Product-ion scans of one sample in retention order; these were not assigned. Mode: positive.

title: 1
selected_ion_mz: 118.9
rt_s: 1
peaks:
57.8 <18>;
58.9 <17>;
71.8 <100>;
72.9 <5>;
99.9 <4>

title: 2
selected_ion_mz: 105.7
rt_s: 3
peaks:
59.8 <100>;
60.8 <10>;
84.6 <10>;
86.9 <33>;
87.7 <36>;
93.3 <19>;
94.3 <16>;
102.4 <4>;
103.3 <7>

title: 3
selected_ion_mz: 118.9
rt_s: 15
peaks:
57.8 <32>;
58.8 <25>;
71.8 <100>;
72.8 <4>;
100.0 <4>

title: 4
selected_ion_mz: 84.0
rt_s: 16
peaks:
51.3 <5>;
54.9 <32>;
55.9 <6>;
62.7 <36>;
63.5 <9>;
70.9 <6>;
71.8 <100>;
72.4 <25>;
74.8 <29>;
75.3 <7>;
80.3 <30>;
80.8 <87>;
84.4 <17>

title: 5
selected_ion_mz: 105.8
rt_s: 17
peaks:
59.8 <100>;
60.9 <5>;
86.7 <40>;
87.7 <36>;
93.2 <3>;
94.3 <7>;
94.9 <3>

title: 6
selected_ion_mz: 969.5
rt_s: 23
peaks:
845.4 <13>;
894.7 <12>;
908.8 <14>;
915.6 <24>;
919.8 <40>;
920.7 <18>;
924.2 <26>;
925.3 <20>;
926.3 <36>;
933.0 <13>;
934.6 <12>;
937.0 <14>;
939.1 <20>;
945.6 <15>;
946.4 <18>;
947.7 <28>;
949.5 <15>;
950.4 <100>;
951.1 <39>;
951.6 <60>;
952.4 <58>;
953.9 <31>

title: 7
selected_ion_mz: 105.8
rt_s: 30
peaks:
59.9 <85>;
60.9 <18>;
77.6 <5>;
84.4 <14>;
85.0 <6>;
86.8 <100>;
87.8 <52>;
91.8 <9>;
93.3 <53>;
94.4 <34>;
96.4 <9>;
101.6 <5>

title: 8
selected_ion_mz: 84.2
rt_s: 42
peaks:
56.8 <36>;
62.8 <25>;
71.7 <100>;
72.5 <24>;
74.8 <13>;
80.9 <35>;
81.4 <3>;
83.9 <22>

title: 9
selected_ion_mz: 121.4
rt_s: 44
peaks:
58.9 <8>;
64.9 <6>;
73.0 <5>;
73.8 <4>;
74.9 <21>;
78.8 <13>;
80.0 <5>;
88.7 <14>;
93.0 <100>;
93.9 <24>;
99.9 <5>;
100.8 <5>;
102.8 <87>;
103.8 <20>;
105.0 <20>;
108.8 <12>;
109.4 <13>;
109.9 <11>;
111.8 <3>;
112.5 <5>;
119.0 <3>

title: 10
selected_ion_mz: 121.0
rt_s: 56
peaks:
57.8 <4>;
58.8 <5>;
73.8 <69>;
92.8 <5>;
101.9 <100>;
102.9 <10>;
108.4 <4>

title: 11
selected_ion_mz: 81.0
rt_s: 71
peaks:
60.7 <23>;
69.7 <100>;
78.8 <35>

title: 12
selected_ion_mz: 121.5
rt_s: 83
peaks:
58.9 <6>;
64.9 <6>;
73.9 <4>;
74.9 <13>;
78.9 <11>;
88.9 <17>;
92.8 <100>;
93.8 <9>;
99.9 <4>;
100.7 <15>;
102.8 <93>;
103.8 <28>;
105.0 <14>;
108.8 <10>;
109.3 <8>;
109.8 <20>

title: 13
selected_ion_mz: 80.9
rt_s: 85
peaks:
60.8 <20>;
69.9 <100>;
78.8 <32>

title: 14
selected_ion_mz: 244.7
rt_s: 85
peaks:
119.9 <10>;
147.0 <11>;
156.1 <3>;
170.8 <7>;
175.9 <17>;
176.9 <5>;
181.0 <19>;
198.1 <4>;
200.0 <5>;
209.0 <4>;
216.1 <3>;
217.1 <21>;
226.1 <100>;
227.0 <58>;
228.1 <6>

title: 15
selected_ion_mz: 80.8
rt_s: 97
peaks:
60.8 <21>;
69.9 <100>;
78.8 <47>

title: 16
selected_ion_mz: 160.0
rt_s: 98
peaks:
90.8 <27>;
98.9 <5>;
99.9 <5>;
112.9 <100>;
113.9 <8>;
116.8 <18>;
140.9 <3>

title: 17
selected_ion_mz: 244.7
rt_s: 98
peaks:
119.9 <25>;
147.0 <18>;
148.1 <5>;
156.0 <5>;
170.9 <27>;
175.9 <17>;
176.9 <13>;
181.0 <45>;
184.0 <3>;
184.9 <5>;
197.1 <4>;
198.1 <5>;
199.0 <5>;
200.0 <6>;
209.0 <4>;
216.0 <8>;
217.0 <46>;
226.0 <92>;
227.0 <100>;
228.0 <13>;
234.7 <3>

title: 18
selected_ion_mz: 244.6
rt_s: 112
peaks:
108.7 <5>;
119.9 <31>;
146.9 <21>;
148.0 <4>;
156.0 <7>;
170.9 <34>;
174.9 <5>;
176.0 <18>;
176.9 <22>;
181.0 <46>;
185.1 <8>;
198.1 <4>;
199.0 <5>;
200.0 <9>;
201.1 <5>;
209.1 <5>;
216.0 <9>;
217.0 <66>;
226.1 <100>;
227.0 <93>;
228.1 <16>;
235.0 <4>

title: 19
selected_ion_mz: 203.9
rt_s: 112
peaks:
69.8 <8>;
73.8 <63>;
112.8 <12>;
119.8 <14>;
129.0 <6>;
132.0 <10>;
134.9 <47>;
142.9 <44>;
156.9 <10>;
161.9 <12>;
168.1 <8>;
176.1 <9>;
183.0 <6>;
183.5 <13>;
184.9 <100>;
185.9 <51>;
187.0 <30>;
189.2 <7>;
191.8 <13>;
192.5 <9>;
194.3 <7>;
195.3 <10>

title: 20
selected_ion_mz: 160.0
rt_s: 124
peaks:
90.8 <38>;
98.9 <6>;
99.9 <6>;
112.9 <100>;
113.9 <7>;
116.9 <16>;
140.9 <3>

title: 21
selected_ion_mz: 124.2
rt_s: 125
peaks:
56.8 <3>;
66.9 <5>;
80.8 <23>;
81.8 <4>;
82.8 <5>;
94.9 <14>;
95.9 <4>;
105.8 <12>;
106.8 <100>;
111.7 <10>;
112.3 <5>;
114.2 <10>

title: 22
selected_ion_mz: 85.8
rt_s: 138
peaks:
55.8 <4>;
56.8 <100>;
66.8 <12>;
67.9 <10>;
69.0 <15>;
73.9 <6>

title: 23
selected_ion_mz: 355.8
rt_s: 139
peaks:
164.9 <22>;
211.1 <8>;
218.9 <41>;
220.0 <6>;
226.0 <18>;
250.1 <31>;
264.8 <7>;
267.0 <39>;
284.9 <64>;
286.9 <26>;
287.9 <11>;
295.1 <9>;
296.0 <7>;
298.1 <40>;
309.0 <12>;
311.0 <17>;
312.1 <7>;
324.9 <8>;
327.2 <8>;
337.0 <100>;
338.1 <35>;
339.0 <16>

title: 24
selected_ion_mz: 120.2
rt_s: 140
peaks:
57.8 <9>;
58.8 <28>;
59.8 <13>;
71.8 <4>;
72.8 <6>;
73.8 <48>;
100.9 <5>;
101.9 <100>;
107.7 <3>;
108.4 <5>

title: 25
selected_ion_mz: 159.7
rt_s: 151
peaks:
90.8 <41>;
98.8 <4>;
99.9 <4>;
112.9 <100>;
113.9 <4>;
116.9 <12>;
140.9 <3>

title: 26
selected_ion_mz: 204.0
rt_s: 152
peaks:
73.8 <44>;
74.9 <6>;
90.9 <7>;
113.0 <20>;
125.9 <7>;
129.1 <14>;
134.8 <70>;
140.9 <10>;
142.8 <39>;
147.0 <11>;
148.1 <7>;
156.9 <15>;
158.8 <6>;
167.9 <9>;
175.0 <16>;
176.1 <8>;
185.0 <100>;
186.0 <55>;
186.9 <30>;
189.2 <6>;
191.9 <10>;
192.6 <14>

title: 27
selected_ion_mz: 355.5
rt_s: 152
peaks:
164.9 <24>;
213.0 <4>;
219.0 <33>;
225.9 <18>;
250.1 <7>;
267.1 <28>;
285.0 <41>;
286.0 <8>;
287.0 <30>;
288.1 <5>;
295.0 <14>;
296.1 <5>;
298.2 <12>;
309.0 <12>;
311.0 <20>;
319.3 <7>;
325.1 <7>;
326.2 <3>;
336.2 <19>;
337.0 <100>;
338.1 <27>;
339.2 <5>

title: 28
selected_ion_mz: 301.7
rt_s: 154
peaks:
90.8 <9>;
151.9 <6>;
165.1 <5>;
165.9 <8>;
170.9 <10>;
171.9 <32>;
190.9 <11>;
203.1 <5>;
210.8 <6>;
232.8 <26>;
241.1 <6>;
243.3 <7>;
245.0 <100>;
255.0 <12>;
256.3 <10>;
260.2 <7>;
261.0 <5>;
271.1 <11>;
272.9 <9>;
283.0 <38>;
284.1 <59>;
292.9 <5>

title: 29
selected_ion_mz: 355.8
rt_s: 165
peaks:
164.9 <46>;
219.0 <57>;
226.1 <17>;
227.0 <9>;
250.2 <42>;
265.1 <10>;
267.1 <63>;
284.9 <94>;
285.9 <12>;
286.9 <77>;
287.9 <9>;
288.9 <10>;
295.0 <9>;
298.1 <44>;
304.8 <17>;
308.8 <15>;
311.0 <28>;
312.0 <8>;
326.9 <14>;
337.0 <100>;
338.1 <64>;
339.0 <10>

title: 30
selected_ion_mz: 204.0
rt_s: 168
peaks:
73.8 <20>;
90.8 <6>;
112.9 <10>;
125.9 <4>;
128.9 <5>;
134.9 <100>;
135.9 <8>;
142.9 <29>;
147.0 <8>;
157.0 <4>;
157.9 <9>;
162.1 <3>;
184.9 <35>;
186.0 <27>;
186.8 <20>;
191.9 <5>

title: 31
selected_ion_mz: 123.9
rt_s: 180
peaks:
56.8 <11>;
66.9 <12>;
73.9 <8>;
78.9 <5>;
80.8 <100>;
81.8 <37>;
82.9 <9>;
94.9 <53>;
95.9 <6>;
99.9 <3>;
102.5 <5>;
104.9 <19>;
105.9 <22>;
106.8 <24>;
111.3 <20>;
112.2 <13>;
114.9 <4>

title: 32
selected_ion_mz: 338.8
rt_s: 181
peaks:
149.0 <3>;
170.1 <3>;
184.1 <5>;
198.2 <5>;
212.1 <5>;
226.2 <6>;
240.2 <6>;
254.2 <6>;
268.2 <7>;
282.3 <4>;
303.2 <51>;
304.3 <10>;
321.2 <100>;
322.2 <17>

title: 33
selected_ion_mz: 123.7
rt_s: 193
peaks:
56.9 <15>;
66.8 <13>;
74.0 <4>;
78.8 <3>;
80.9 <100>;
81.8 <22>;
82.8 <4>;
94.9 <50>;
99.8 <6>;
102.5 <4>;
104.9 <11>;
105.9 <9>;
106.9 <4>;
111.5 <16>

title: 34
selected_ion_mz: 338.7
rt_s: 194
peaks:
149.0 <3>;
170.1 <3>;
177.2 <3>;
184.0 <5>;
191.1 <4>;
192.0 <4>;
198.1 <5>;
212.2 <6>;
226.1 <6>;
240.2 <7>;
254.2 <6>;
268.3 <5>;
282.2 <4>;
303.3 <46>;
304.3 <11>;
321.2 <100>;
322.3 <17>

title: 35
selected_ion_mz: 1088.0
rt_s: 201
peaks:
852.9 <3>;
934.9 <7>;
966.7 <6>;
968.1 <7>;
971.2 <15>;
971.8 <39>;
988.8 <8>;
1019.1 <11>;
1021.6 <6>;
1028.0 <100>;
1028.9 <23>;
1030.6 <12>;
1037.0 <7>;
1045.9 <3>;
1053.7 <12>;
1063.8 <13>;
1069.5 <17>;
1070.0 <14>

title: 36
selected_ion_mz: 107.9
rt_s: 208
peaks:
58.0 <3>;
59.7 <8>;
60.8 <25>;
61.9 <3>;
78.8 <58>;
79.9 <3>;
81.1 <3>;
86.4 <6>;
88.9 <100>;
91.0 <38>;
93.0 <54>;
95.3 <4>;
95.8 <7>;
98.0 <9>

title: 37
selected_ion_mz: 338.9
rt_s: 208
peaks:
163.1 <4>;
170.1 <3>;
184.1 <4>;
191.0 <3>;
192.0 <5>;
198.1 <5>;
212.1 <7>;
226.1 <5>;
240.2 <6>;
254.2 <6>;
268.2 <6>;
282.2 <4>;
303.3 <48>;
304.3 <12>;
321.3 <100>;
322.3 <19>

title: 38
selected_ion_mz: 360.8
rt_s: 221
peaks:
155.9 <7>;
192.0 <3>;
213.9 <100>;
291.9 <22>;
292.8 <5>;
300.6 <4>;
301.1 <5>;
314.1 <4>;
314.8 <8>;
324.9 <8>;
340.1 <5>;
341.9 <11>;
343.0 <24>

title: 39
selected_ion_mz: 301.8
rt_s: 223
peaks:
90.8 <7>;
139.9 <7>;
150.9 <4>;
152.9 <5>;
165.9 <33>;
171.0 <15>;
189.0 <4>;
201.0 <5>;
221.2 <5>;
232.8 <72>;
233.9 <6>;
240.2 <9>;
241.0 <8>;
245.0 <100>;
245.7 <7>;
246.3 <5>;
254.8 <36>;
256.0 <7>;
256.8 <8>;
260.0 <4>;
283.0 <27>;
284.2 <42>

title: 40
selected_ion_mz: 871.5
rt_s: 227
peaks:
501.1 <48>;
648.0 <35>;
723.0 <100>;
724.1 <12>;
733.7 <13>;
735.0 <14>;
765.0 <5>;
787.1 <6>;
801.9 <18>;
802.9 <26>;
803.9 <33>;
824.8 <39>;
825.8 <12>;
827.1 <11>;
837.2 <8>;
847.1 <23>;
848.0 <12>;
848.7 <18>;
852.1 <44>;
852.9 <32>;
853.7 <25>;
854.2 <8>

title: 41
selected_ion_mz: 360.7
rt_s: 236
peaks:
155.9 <3>;
213.9 <100>;
291.9 <19>;
293.1 <8>;
300.8 <4>;
313.4 <3>;
314.0 <4>;
342.0 <9>;
343.1 <17>;
344.1 <4>

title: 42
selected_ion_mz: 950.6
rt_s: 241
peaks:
677.0 <19>;
677.7 <10>;
797.0 <7>;
812.8 <98>;
813.8 <33>;
865.0 <31>;
880.8 <84>;
881.7 <19>;
882.8 <45>;
891.4 <8>;
902.8 <100>;
903.8 <38>;
907.3 <7>;
914.8 <13>;
916.9 <7>;
917.7 <10>;
925.9 <22>;
927.0 <24>;
929.5 <10>;
930.9 <31>;
931.9 <68>;
932.9 <32>

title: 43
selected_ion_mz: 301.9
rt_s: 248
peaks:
90.9 <6>;
115.9 <3>;
165.0 <4>;
166.0 <12>;
170.9 <15>;
172.1 <4>;
189.0 <4>;
190.9 <4>;
213.0 <3>;
214.0 <3>;
232.8 <83>;
233.8 <5>;
245.0 <100>;
246.0 <9>;
251.0 <3>;
254.8 <33>;
270.8 <4>;
274.4 <5>;
275.0 <3>;
283.1 <19>;
284.0 <29>;
285.1 <7>

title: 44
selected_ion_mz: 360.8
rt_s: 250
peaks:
156.0 <5>;
181.1 <4>;
213.9 <100>;
217.0 <5>;
245.9 <4>;
270.9 <3>;
291.9 <34>;
292.9 <12>;
300.8 <13>;
307.1 <3>;
313.4 <4>;
314.9 <13>;
325.0 <17>;
342.0 <4>;
343.0 <29>;
344.0 <3>;
351.0 <6>

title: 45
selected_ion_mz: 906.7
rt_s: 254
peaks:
769.0 <92>;
769.7 <21>;
820.8 <38>;
833.0 <45>;
836.9 <69>;
837.7 <88>;
839.0 <19>;
859.0 <100>;
859.8 <41>;
861.0 <16>;
862.8 <23>;
863.8 <23>;
864.8 <19>;
871.0 <17>;
872.5 <37>;
873.0 <28>;
883.0 <42>;
883.8 <29>;
884.3 <12>;
887.2 <64>;
888.1 <79>;
888.8 <38>

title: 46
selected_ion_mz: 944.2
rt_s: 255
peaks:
738.6 <17>;
806.8 <94>;
808.0 <8>;
851.0 <8>;
874.7 <100>;
875.7 <35>;
876.9 <19>;
878.9 <10>;
879.8 <8>;
881.3 <11>;
893.1 <10>;
896.3 <34>;
896.9 <57>;
897.7 <15>;
898.7 <13>;
901.1 <21>;
908.6 <21>;
909.4 <13>;
910.8 <23>;
921.2 <32>;
924.7 <28>;
926.2 <26>

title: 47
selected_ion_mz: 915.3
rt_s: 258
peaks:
641.8 <8>;
709.8 <6>;
764.0 <9>;
777.9 <88>;
778.7 <19>;
815.3 <8>;
845.8 <100>;
846.8 <27>;
847.5 <23>;
848.0 <13>;
865.0 <15>;
867.8 <72>;
868.8 <10>;
869.3 <9>;
870.1 <21>;
871.6 <7>;
872.3 <13>;
880.2 <8>;
880.9 <29>;
890.8 <20>;
896.1 <23>;
896.9 <12>

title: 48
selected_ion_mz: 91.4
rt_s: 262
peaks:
60.8 <7>;
61.8 <38>;
62.8 <32>;
70.0 <30>;
72.0 <19>;
73.0 <100>;
73.8 <21>;
79.4 <43>;
80.3 <63>;
82.4 <80>;
87.9 <35>

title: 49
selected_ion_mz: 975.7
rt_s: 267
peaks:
702.6 <29>;
770.7 <7>;
827.0 <9>;
837.7 <41>;
838.7 <100>;
889.8 <11>;
905.8 <34>;
906.7 <43>;
907.9 <13>;
917.5 <11>;
926.1 <8>;
927.8 <81>;
928.6 <28>;
929.9 <12>;
940.4 <28>;
942.9 <14>;
950.9 <18>;
951.4 <11>;
952.1 <6>;
956.1 <12>;
956.7 <14>;
958.1 <12>

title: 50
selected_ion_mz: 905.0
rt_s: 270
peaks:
631.8 <9>;
767.6 <100>;
768.3 <5>;
819.7 <4>;
835.2 <18>;
835.7 <52>;
836.2 <24>;
836.8 <12>;
837.6 <10>;
857.9 <57>;
859.1 <21>;
859.9 <4>;
869.4 <7>;
870.1 <23>;
870.8 <26>;
871.5 <7>;
877.4 <6>;
880.9 <24>;
885.7 <39>;
886.8 <10>;
887.5 <7>;
889.3 <5>

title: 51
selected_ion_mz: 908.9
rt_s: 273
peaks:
636.0 <12>;
685.1 <13>;
770.9 <33>;
771.8 <58>;
772.9 <11>;
838.8 <50>;
839.8 <100>;
840.8 <12>;
841.8 <25>;
847.2 <11>;
861.1 <16>;
861.9 <57>;
862.8 <20>;
864.0 <29>;
866.7 <26>;
873.5 <18>;
874.5 <25>;
875.7 <32>;
878.3 <15>;
889.4 <18>;
890.9 <20>;
891.8 <14>

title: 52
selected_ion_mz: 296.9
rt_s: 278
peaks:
213.9 <100>;
215.0 <6>;
227.9 <5>;
228.9 <8>;
229.9 <28>;
250.1 <11>;
251.1 <3>;
251.9 <10>;
266.2 <15>;
268.0 <20>;
268.9 <6>;
278.2 <46>;
279.1 <12>;
285.9 <5>

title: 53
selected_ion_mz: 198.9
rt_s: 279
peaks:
154.0 <39>;
155.0 <5>;
162.8 <27>;
179.9 <100>;
180.9 <20>

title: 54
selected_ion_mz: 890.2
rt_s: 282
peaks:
705.7 <5>;
752.9 <96>;
753.9 <12>;
766.7 <5>;
820.7 <74>;
821.3 <20>;
822.0 <21>;
842.1 <12>;
842.8 <100>;
843.8 <16>;
854.9 <10>;
855.9 <10>;
856.9 <6>;
859.0 <14>;
860.8 <7>;
865.5 <9>;
866.3 <11>;
867.0 <19>;
868.2 <5>;
870.8 <28>;
871.5 <19>;
872.1 <7>

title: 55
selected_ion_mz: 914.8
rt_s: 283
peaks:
641.0 <17>;
709.1 <19>;
776.9 <90>;
777.8 <88>;
778.6 <22>;
844.9 <62>;
846.0 <100>;
847.0 <60>;
847.8 <24>;
864.1 <11>;
867.2 <88>;
868.0 <55>;
868.7 <13>;
878.2 <18>;
878.9 <11>;
879.5 <63>;
880.9 <10>;
881.8 <29>;
890.7 <11>;
895.2 <50>;
895.9 <36>;
896.4 <25>

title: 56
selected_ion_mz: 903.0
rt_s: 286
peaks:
629.9 <6>;
765.8 <100>;
831.9 <6>;
833.6 <52>;
834.1 <26>;
834.7 <38>;
852.7 <11>;
853.6 <7>;
855.5 <37>;
856.2 <32>;
856.9 <14>;
858.0 <19>;
860.4 <9>;
863.9 <6>;
867.7 <22>;
868.7 <32>;
869.9 <11>;
878.9 <34>;
880.4 <29>;
883.9 <17>;
885.0 <22>;
885.8 <11>

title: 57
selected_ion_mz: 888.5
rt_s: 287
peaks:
614.9 <6>;
750.7 <100>;
751.8 <54>;
752.8 <6>;
799.9 <5>;
802.7 <8>;
804.5 <6>;
818.8 <77>;
819.9 <57>;
820.9 <24>;
840.8 <87>;
842.0 <16>;
843.0 <5>;
853.0 <19>;
854.9 <18>;
856.0 <8>;
861.3 <5>;
863.9 <11>;
867.8 <7>;
869.0 <34>;
870.0 <20>;
870.7 <12>

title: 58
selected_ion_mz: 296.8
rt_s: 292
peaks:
160.0 <3>;
176.9 <3>;
213.9 <51>;
215.1 <5>;
227.9 <14>;
228.9 <23>;
230.0 <6>;
234.1 <4>;
250.0 <27>;
250.9 <8>;
252.0 <14>;
252.9 <6>;
266.0 <38>;
267.3 <5>;
268.0 <34>;
269.0 <17>;
278.1 <100>;
279.0 <30>;
285.8 <7>;
286.5 <4>;
287.2 <10>

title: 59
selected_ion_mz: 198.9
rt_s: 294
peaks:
154.0 <31>;
155.1 <3>;
157.9 <4>;
162.9 <29>;
180.0 <100>;
181.0 <27>

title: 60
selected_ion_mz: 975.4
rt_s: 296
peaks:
566.9 <4>;
702.7 <30>;
770.7 <24>;
837.7 <39>;
838.7 <100>;
905.8 <28>;
906.6 <66>;
907.7 <19>;
909.9 <10>;
927.7 <37>;
928.6 <40>;
929.6 <6>;
937.6 <4>;
939.6 <8>;
940.5 <16>;
941.0 <8>;
941.5 <6>;
948.9 <8>;
951.1 <3>;
955.9 <16>;
957.4 <11>;
958.0 <6>

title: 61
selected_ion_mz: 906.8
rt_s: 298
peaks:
702.7 <12>;
768.9 <100>;
769.9 <81>;
770.7 <30>;
837.1 <90>;
838.0 <62>;
838.8 <89>;
839.7 <12>;
855.6 <14>;
856.4 <25>;
858.9 <65>;
859.7 <63>;
864.2 <32>;
871.3 <24>;
872.0 <60>;
873.2 <13>;
882.5 <35>;
884.0 <17>;
887.4 <20>;
888.0 <11>;
888.5 <38>;
889.3 <12>

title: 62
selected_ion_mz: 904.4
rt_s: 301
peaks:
731.1 <6>;
766.9 <100>;
767.8 <17>;
768.8 <7>;
834.9 <84>;
835.9 <22>;
836.8 <20>;
838.9 <13>;
856.8 <98>;
857.9 <6>;
858.9 <5>;
868.4 <10>;
869.6 <22>;
870.9 <19>;
872.0 <7>;
873.0 <5>;
880.1 <16>;
880.8 <10>;
884.8 <28>;
885.6 <8>;
886.3 <14>;
887.1 <7>

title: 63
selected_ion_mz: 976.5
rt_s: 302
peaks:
702.7 <39>;
703.9 <4>;
770.7 <22>;
838.6 <100>;
839.1 <15>;
839.9 <9>;
906.6 <48>;
907.7 <9>;
908.7 <9>;
910.0 <3>;
928.8 <35>;
929.8 <11>;
941.3 <4>;
942.2 <7>;
951.9 <3>;
956.6 <6>

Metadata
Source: Streptomyces coelicolor
Mass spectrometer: LTQ FT
Preparation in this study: nanoDESI-MS directly from colonies on agar; polar and non-polar extraction solvents; LTQ FT instrument.
Material: colony on agar
Strain: M145
Treatment: HYM signaling metabolite
Time: day 1
Study: Streptomyces coelicolor vs. bacterial signaling molecules
